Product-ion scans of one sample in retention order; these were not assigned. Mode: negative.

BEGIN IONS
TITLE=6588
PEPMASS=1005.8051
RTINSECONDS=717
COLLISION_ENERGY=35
941.7793 100
771.0048 14
967.4280 13
191.9689 12
329.9910 11
243.7353 11
159.0752 11
170.8182 10
165.8250 10
138.8316 9
130.9736 8
130.9391 8
114.9967 8
115.1286 7
END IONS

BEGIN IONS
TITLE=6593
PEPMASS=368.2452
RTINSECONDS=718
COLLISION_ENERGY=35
324.0916 100
224.0762 54
296.0970 45
199.0452 42
251.9984 26
120.9338 26
276.8687 25
157.8823 24
185.1134 23
END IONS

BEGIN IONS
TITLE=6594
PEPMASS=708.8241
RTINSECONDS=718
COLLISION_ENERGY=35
164.9271 100
368.8904 92
174.9561 80
641.4911 80
83.9756 73
642.3234 71
357.7463 70
576.7485 69
464.9938 62
579.1727 61
116.0339 61
285.0120 58
130.8646 57
328.0544 56
END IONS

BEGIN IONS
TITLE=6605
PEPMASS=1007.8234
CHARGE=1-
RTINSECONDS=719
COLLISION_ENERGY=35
943.7825 100
351.1782 34
333.7164 32
249.0867 31
181.0882 29
100.0620 27
END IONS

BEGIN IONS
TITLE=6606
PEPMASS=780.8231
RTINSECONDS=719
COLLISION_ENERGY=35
304.9123 100
174.9548 28
440.8881 25
576.8074 21
699.2647 20
166.1809 17
179.8192 15
114.9548 14
114.9635 12
102.1002 11
106.8696 11
END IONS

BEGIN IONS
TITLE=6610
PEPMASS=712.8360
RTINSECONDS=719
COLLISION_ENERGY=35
304.9147 100
174.9565 47
440.8869 26
146.9611 12
339.3419 12
81.9602 11
372.9018 11
END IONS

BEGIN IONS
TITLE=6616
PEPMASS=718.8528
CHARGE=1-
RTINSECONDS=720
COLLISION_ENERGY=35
174.9563 100
242.9439 64
672.3619 30
378.9184 29
383.6530 23
305.3388 23
501.1016 22
317.7698 22
END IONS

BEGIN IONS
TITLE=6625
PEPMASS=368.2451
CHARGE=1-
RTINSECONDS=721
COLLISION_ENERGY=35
324.0916 100
224.0758 61
296.0959 54
155.1799 30
134.8532 30
166.8632 27
315.2729 26
156.8819 24
END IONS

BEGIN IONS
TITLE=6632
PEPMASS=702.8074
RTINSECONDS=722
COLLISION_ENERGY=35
304.9139 100
174.9564 86
294.8865 61
164.9273 46
362.3844 38
500.9395 38
490.2430 38
487.3874 34
END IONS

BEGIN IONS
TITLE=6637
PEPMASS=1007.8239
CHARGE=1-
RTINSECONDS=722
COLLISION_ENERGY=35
943.7819 100
713.9760 39
300.7294 38
372.0144 37
328.8729 36
200.2337 36
178.0045 33
109.9839 23
END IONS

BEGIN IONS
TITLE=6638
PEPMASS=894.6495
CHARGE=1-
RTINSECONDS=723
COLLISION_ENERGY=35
656.9479 100
223.1110 90
252.9087 89
343.3477 89
332.1347 84
447.2075 82
107.0294 67
116.9668 64
112.9968 63
107.0335 52
97.8916 49
92.8999 46
END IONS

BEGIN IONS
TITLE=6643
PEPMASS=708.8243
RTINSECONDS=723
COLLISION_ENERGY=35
164.9272 100
174.9555 83
117.0106 61
161.9428 50
554.4509 49
365.6522 48
158.1104 46
201.9435 45
186.7863 42
END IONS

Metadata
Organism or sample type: Homo sapiens
Mass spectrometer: Obitrap ID-X Tribrid
Study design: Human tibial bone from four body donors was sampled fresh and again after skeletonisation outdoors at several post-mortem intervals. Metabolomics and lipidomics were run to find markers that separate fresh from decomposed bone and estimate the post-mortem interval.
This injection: method: HILIC, negative ESI, metabolomics; decomposition stage: Skeletonised; material: tibial bone; time: 872 days post-mortem; clinical group: deceased body donor
Dataset: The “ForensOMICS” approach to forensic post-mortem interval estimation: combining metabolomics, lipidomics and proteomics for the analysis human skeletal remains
